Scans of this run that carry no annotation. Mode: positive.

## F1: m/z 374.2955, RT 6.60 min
109.1049 = 11, 150.0735 = 100, 235.0952 = 10, 249.1699 = 11, 284.0885 = 9, 314.2689 = 75, 315.2713 = 19, 356.2784 = 20, 360.2785 = 11, 374.2903 = 82

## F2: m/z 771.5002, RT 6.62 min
225.1682 = 45, 301.1823 = 46, 346.6882 = 75, 395.2400 = 69, 396.2834 = 48, 397.2859 = 60, 410.1411 = 45, 419.2414 = 100, 527.2254 = 47, 762.9843 = 44

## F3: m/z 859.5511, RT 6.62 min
127.0428 = 9, 307.2016 = 8, 337.2184 = 10, 469.3671 = 9, 479.2762 = 8, 567.2323 = 10, 790.8157 = 11, 792.8712 = 9, 814.9529 = 8, 859.5413 = 100

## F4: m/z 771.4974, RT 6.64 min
294.0869 = 4, 386.2379 = 4, 401.2277 = 4, 403.2329 = 4, 419.2482 = 5, 439.1753 = 3, 472.2342 = 3, 605.7243 = 3, 769.4327 = 3, 771.4882 = 100

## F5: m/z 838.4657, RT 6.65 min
315.1045 = 31, 319.1476 = 22, 386.1552 = 24, 527.1990 = 23, 539.2103 = 36, 593.2524 = 25, 702.3363 = 44, 703.3141 = 22, 770.3898 = 50, 838.4612 = 100

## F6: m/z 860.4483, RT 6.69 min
384.1785 = 17, 387.2313 = 19, 399.2174 = 19, 720.2805 = 29, 775.3596 = 16, 788.3496 = 16, 790.3531 = 100, 791.3582 = 31, 792.3575 = 31, 797.4281 = 16

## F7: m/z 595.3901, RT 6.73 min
148.0592 = 100, 155.0626 = 90, 163.1526 = 85, 232.9146 = 74, 263.1170 = 90, 269.1138 = 82, 303.1250 = 72, 371.1824 = 75, 575.3511 = 80, 592.4870 = 82

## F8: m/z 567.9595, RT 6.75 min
112.0197 = 40, 144.1091 = 20, 166.0188 = 33, 201.9924 = 20, 493.9928 = 35, 495.9907 = 38, 529.9801 = 26, 531.9673 = 67, 533.9658 = 27, 565.9504 = 100

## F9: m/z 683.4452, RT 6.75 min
173.0452 = 78, 194.1419 = 86, 360.2321 = 85, 409.2654 = 88, 459.2655 = 76, 503.3249 = 80, 520.1636 = 83, 552.2281 = 76, 597.3214 = 100, 603.3347 = 76

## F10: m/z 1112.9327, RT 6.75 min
493.9996 = 15, 495.9953 = 19, 531.9713 = 23, 533.9695 = 16, 565.9519 = 48, 567.9496 = 100, 568.9518 = 21, 569.9455 = 67, 570.9504 = 17, 571.9438 = 21

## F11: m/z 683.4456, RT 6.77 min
151.0846 = 64, 169.1348 = 48, 213.1264 = 57, 226.9597 = 58, 265.1060 = 52, 303.1877 = 48, 337.2352 = 71, 568.9598 = 49, 678.4652 = 59, 680.4631 = 100

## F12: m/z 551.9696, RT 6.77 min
201.9935 = 12, 203.9910 = 59, 204.9906 = 11, 205.9878 = 54, 419.9226 = 26, 420.9274 = 24, 421.9213 = 100, 422.9232 = 18, 423.9195 = 34, 549.9608 = 16

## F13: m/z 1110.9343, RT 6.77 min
493.9962 = 12, 495.9974 = 16, 529.9775 = 12, 531.9717 = 31, 565.9520 = 48, 567.9482 = 100, 568.9512 = 27, 569.9465 = 66, 570.9512 = 13, 571.9409 = 15

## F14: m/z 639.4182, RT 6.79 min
142.0592 = 62, 171.0584 = 79, 199.0958 = 100, 233.2213 = 59, 243.1175 = 55, 323.1241 = 61, 520.2089 = 60, 546.2713 = 54, 553.3084 = 84, 597.0297 = 62

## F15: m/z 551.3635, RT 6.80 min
168.0140 = 19, 201.9947 = 18, 203.9916 = 82, 204.9928 = 18, 205.9874 = 56, 206.9897 = 20, 419.9240 = 71, 420.9276 = 27, 421.9215 = 100, 423.9189 = 20

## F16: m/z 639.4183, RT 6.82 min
236.1485 = 86, 245.1217 = 91, 307.1621 = 69, 348.1820 = 71, 363.2513 = 100, 437.2202 = 73, 451.2013 = 76, 475.2915 = 80, 511.1535 = 87, 637.8006 = 81

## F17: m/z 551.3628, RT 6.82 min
186.0878 = 26, 199.0923 = 36, 201.9939 = 34, 203.9928 = 60, 205.9880 = 58, 419.9234 = 100, 420.9214 = 43, 421.9192 = 69, 423.9169 = 30, 465.2460 = 29

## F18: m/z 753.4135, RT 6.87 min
456.1704 = 9, 500.1948 = 10, 518.2000 = 16, 589.2760 = 15, 599.2656 = 12, 617.2747 = 71, 618.2803 = 29, 685.3358 = 100, 686.3395 = 59, 687.3372 = 16

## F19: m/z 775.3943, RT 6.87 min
206.2124 = 22, 520.2670 = 22, 636.2399 = 21, 637.2336 = 26, 689.2949 = 23, 689.3398 = 24, 705.3004 = 100, 706.3019 = 41, 708.2930 = 29, 773.4822 = 27

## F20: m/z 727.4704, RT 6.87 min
278.1570 = 12, 288.1635 = 13, 332.1443 = 9, 376.2642 = 10, 599.3658 = 10, 612.3572 = 45, 613.3563 = 19, 614.3741 = 10, 626.7738 = 11, 725.4370 = 100

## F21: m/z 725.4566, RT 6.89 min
150.0661 = 11, 159.1101 = 10, 220.0907 = 17, 262.0104 = 11, 288.1502 = 20, 397.2444 = 13, 515.3036 = 21, 598.3405 = 10, 612.3588 = 100, 613.3770 = 40

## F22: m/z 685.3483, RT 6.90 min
135.0570 = 10, 158.9595 = 12, 292.8492 = 9, 302.1246 = 11, 360.1303 = 9, 363.1692 = 10, 617.2703 = 35, 618.2855 = 10, 683.4338 = 100, 685.3464 = 17

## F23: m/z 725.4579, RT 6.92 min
220.0984 = 6, 288.1568 = 12, 289.1655 = 5, 365.2043 = 5, 397.2477 = 7, 598.3514 = 9, 612.3610 = 100, 613.3632 = 54, 614.3667 = 8, 625.4025 = 6

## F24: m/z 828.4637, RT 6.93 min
109.1025 = 12, 274.1392 = 11, 288.9153 = 10, 425.1912 = 11, 433.2590 = 11, 753.4152 = 17, 754.4318 = 13, 825.4884 = 12, 825.5488 = 10, 828.4521 = 100

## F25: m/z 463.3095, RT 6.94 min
134.0990 = 2, 171.0586 = 2, 199.0846 = 2, 304.1524 = 2, 307.7941 = 2, 421.2261 = 2, 460.3900 = 2, 461.3510 = 3, 461.4172 = 3, 463.3030 = 100

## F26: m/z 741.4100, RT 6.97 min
183.0652 = 8, 236.1583 = 10, 292.1729 = 10, 474.2216 = 8, 587.2869 = 9, 601.2612 = 29, 602.2546 = 13, 671.3211 = 36, 672.3271 = 28, 741.3996 = 100

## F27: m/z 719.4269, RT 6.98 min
268.1120 = 19, 466.2104 = 34, 485.2319 = 17, 537.2920 = 22, 565.2766 = 16, 583.2888 = 100, 584.2928 = 37, 585.2984 = 27, 612.3683 = 16, 651.3525 = 44

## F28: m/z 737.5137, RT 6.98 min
213.1271 = 20, 306.0964 = 22, 360.2180 = 25, 601.2404 = 48, 603.2476 = 47, 627.3268 = 22, 671.3196 = 100, 672.3163 = 21, 673.3322 = 21, 737.5074 = 34

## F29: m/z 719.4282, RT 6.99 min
199.1085 = 11, 268.1105 = 22, 369.1586 = 22, 466.2077 = 31, 565.2821 = 12, 583.2908 = 100, 584.2925 = 46, 585.2888 = 11, 651.3535 = 38, 652.3593 = 17

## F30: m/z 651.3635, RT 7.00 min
207.0962 = 21, 258.1065 = 8, 334.2053 = 7, 335.1863 = 6, 337.2349 = 66, 338.2383 = 20, 341.1995 = 14, 357.1979 = 6, 383.2118 = 6, 649.4474 = 100

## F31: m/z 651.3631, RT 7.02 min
204.0975 = 7, 207.0995 = 15, 337.2354 = 34, 341.1959 = 8, 471.2473 = 7, 583.2881 = 15, 584.3150 = 6, 633.3297 = 8, 649.3636 = 7, 649.4475 = 100

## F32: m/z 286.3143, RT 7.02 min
133.0981 = 8, 202.0525 = 7, 202.0808 = 9, 223.1113 = 9, 224.1500 = 8, 234.1493 = 14, 244.1179 = 8, 271.1680 = 9, 284.2882 = 19, 286.3103 = 100

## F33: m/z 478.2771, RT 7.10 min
146.1211 = 47, 175.1516 = 50, 199.0229 = 39, 231.2017 = 51, 327.2161 = 40, 391.2526 = 40, 418.2861 = 52, 419.2763 = 44, 442.2923 = 100, 443.2946 = 94

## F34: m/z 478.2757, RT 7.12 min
126.1354 = 21, 213.9874 = 19, 356.1488 = 27, 364.0538 = 23, 377.6871 = 23, 402.2410 = 19, 442.2935 = 100, 443.2879 = 28, 451.8864 = 19, 475.3229 = 36

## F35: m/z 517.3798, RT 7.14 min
124.0764 = 64, 151.1070 = 64, 201.1119 = 100, 281.7581 = 69, 302.0874 = 70, 381.7719 = 64, 405.1574 = 65, 431.2486 = 65, 473.2076 = 64, 482.7982 = 74

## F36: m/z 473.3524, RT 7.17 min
133.0984 = 8, 138.0998 = 8, 163.0714 = 10, 373.7259 = 8, 395.2829 = 9, 453.2984 = 10, 471.2172 = 12, 471.3035 = 10, 471.3459 = 10, 473.3455 = 100

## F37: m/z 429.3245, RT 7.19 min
157.1530 = 70, 193.1227 = 67, 201.9960 = 69, 229.0788 = 63, 259.1352 = 100, 276.0400 = 64, 299.2121 = 67, 321.2058 = 65, 369.1742 = 64, 411.3053 = 73

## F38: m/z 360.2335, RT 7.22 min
97.0619 = 8, 229.0899 = 7, 231.1292 = 11, 232.1347 = 8, 235.1223 = 6, 263.1657 = 7, 272.1736 = 22, 305.1601 = 6, 313.1784 = 31, 360.2309 = 100

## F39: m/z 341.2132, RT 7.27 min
149.0560 = 47, 149.1240 = 51, 252.1752 = 51, 258.2194 = 65, 265.2452 = 58, 275.0820 = 49, 323.1883 = 49, 325.2669 = 51, 339.2472 = 100, 339.3424 = 51

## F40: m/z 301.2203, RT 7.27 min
133.0980 = 60, 147.1153 = 55, 161.1295 = 89, 171.1163 = 56, 177.0910 = 46, 199.1494 = 100, 255.2098 = 47, 257.2214 = 48, 258.2737 = 50, 283.2032 = 89

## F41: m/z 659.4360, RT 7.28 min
337.1949 = 6, 341.2076 = 100, 341.2672 = 8, 342.2094 = 19, 343.2189 = 8, 345.2353 = 12, 359.2175 = 21, 359.2728 = 7, 360.2256 = 7, 657.3471 = 7

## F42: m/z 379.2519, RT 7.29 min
145.0879 = 5, 147.1159 = 6, 157.1029 = 5, 262.1521 = 8, 301.1774 = 6, 323.2030 = 5, 341.2072 = 100, 342.2072 = 8, 359.2168 = 34, 377.2744 = 5

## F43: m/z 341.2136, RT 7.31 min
139.1118 = 27, 174.1414 = 26, 259.2122 = 26, 261.0934 = 28, 276.2457 = 26, 277.2854 = 26, 323.1971 = 47, 325.1920 = 28, 339.2484 = 100, 339.4102 = 27

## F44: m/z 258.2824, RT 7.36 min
97.9924 = 57, 105.0674 = 34, 134.9772 = 49, 137.0605 = 35, 142.0805 = 42, 145.0591 = 39, 159.0774 = 34, 197.1007 = 81, 220.1333 = 41, 256.2578 = 100

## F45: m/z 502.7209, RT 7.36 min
171.9333 = 22, 222.8565 = 25, 235.8661 = 20, 248.8527 = 45, 250.8518 = 100, 252.8510 = 34, 261.9609 = 47, 263.9582 = 38, 421.7930 = 43, 423.7920 = 51

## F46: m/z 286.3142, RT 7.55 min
122.0602 = 17, 201.0494 = 18, 206.1356 = 22, 220.9334 = 38, 252.8997 = 17, 262.1620 = 19, 268.2956 = 20, 281.2966 = 20, 284.2876 = 35, 284.3314 = 100

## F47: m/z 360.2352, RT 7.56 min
52.9051 = 9, 110.1027 = 10, 123.1158 = 10, 193.1255 = 12, 227.1218 = 9, 291.1625 = 11, 312.2539 = 16, 331.0287 = 9, 358.2805 = 11, 360.2299 = 100

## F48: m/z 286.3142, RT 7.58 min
79.9061 = 31, 113.0798 = 38, 133.0637 = 40, 160.9532 = 34, 184.9925 = 33, 261.1028 = 32, 261.1382 = 49, 284.2847 = 52, 284.3046 = 30, 284.3292 = 100

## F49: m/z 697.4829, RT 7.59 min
164.9216 = 12, 252.2765 = 9, 277.1427 = 8, 360.2289 = 100, 361.2320 = 30, 362.2428 = 8, 380.2827 = 10, 429.2804 = 10, 447.3537 = 8, 454.8656 = 9

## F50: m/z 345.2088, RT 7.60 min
126.9884 = 33, 166.0557 = 41, 227.1547 = 34, 246.1433 = 38, 284.1478 = 37, 298.2418 = 35, 313.1522 = 42, 337.3997 = 37, 342.3621 = 50, 343.2239 = 100

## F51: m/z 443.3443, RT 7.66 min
135.1172 = 50, 161.1300 = 59, 209.1441 = 38, 229.1517 = 58, 321.2165 = 40, 329.1050 = 40, 381.2813 = 45, 425.3369 = 71, 437.1951 = 50, 441.3355 = 100

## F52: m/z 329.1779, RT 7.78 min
123.0716 = 37, 145.0999 = 52, 217.0450 = 59, 217.1996 = 50, 235.2040 = 48, 237.9072 = 38, 267.1613 = 41, 275.1779 = 37, 281.2444 = 87, 327.2491 = 100

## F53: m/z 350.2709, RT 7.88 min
116.9841 = 3, 122.1395 = 3, 236.1242 = 3, 240.0983 = 3, 248.2026 = 3, 257.1176 = 3, 262.1526 = 3, 347.2655 = 3, 348.2490 = 50, 350.2664 = 100

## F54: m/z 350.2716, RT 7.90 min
152.1705 = 2, 177.1167 = 2, 214.9640 = 2, 237.1467 = 2, 286.0704 = 2, 309.9123 = 2, 317.1771 = 2, 325.1382 = 2, 334.0304 = 2, 348.2512 = 100

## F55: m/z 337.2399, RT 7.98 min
149.0908 = 7, 194.1271 = 7, 207.0980 = 92, 208.0997 = 12, 233.1860 = 8, 235.1280 = 45, 236.1362 = 14, 263.1583 = 15, 320.2299 = 11, 335.2534 = 100

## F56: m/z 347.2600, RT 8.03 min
144.9613 = 4, 201.0499 = 4, 303.1783 = 6, 304.0214 = 4, 311.1453 = 4, 327.1626 = 4, 332.1676 = 4, 345.1959 = 4, 345.2374 = 4, 347.2552 = 100

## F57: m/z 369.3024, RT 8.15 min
159.1177 = 33, 279.2142 = 31, 324.2558 = 31, 325.2128 = 53, 326.2186 = 100, 327.2219 = 42, 333.2759 = 44, 344.2234 = 36, 364.2855 = 36, 367.2325 = 63

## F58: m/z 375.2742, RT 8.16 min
130.0799 = 27, 137.0933 = 20, 163.1017 = 21, 177.1008 = 22, 213.9671 = 21, 255.2347 = 20, 289.1724 = 17, 329.2351 = 22, 359.3110 = 17, 375.2687 = 100

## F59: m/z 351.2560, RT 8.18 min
123.0388 = 19, 130.0839 = 64, 163.1064 = 46, 194.1245 = 30, 223.1276 = 20, 235.1304 = 100, 236.1308 = 13, 306.2402 = 31, 313.2910 = 12, 333.2399 = 19

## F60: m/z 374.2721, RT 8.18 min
100.0753 = 79, 115.0463 = 100, 122.1045 = 75, 220.1280 = 79, 244.0345 = 74, 250.1382 = 79, 250.1634 = 74, 255.0858 = 77, 322.1703 = 77, 372.2600 = 92

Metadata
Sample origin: Cyanobacteria
Instrument: maXis
Study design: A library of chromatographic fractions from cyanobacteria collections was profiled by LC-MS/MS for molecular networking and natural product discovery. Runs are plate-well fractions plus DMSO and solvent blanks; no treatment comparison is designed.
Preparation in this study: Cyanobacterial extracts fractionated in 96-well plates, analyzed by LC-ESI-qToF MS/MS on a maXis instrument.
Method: LC-ESI-qToF MS/MS, maXis
Study: Cyanobacteria
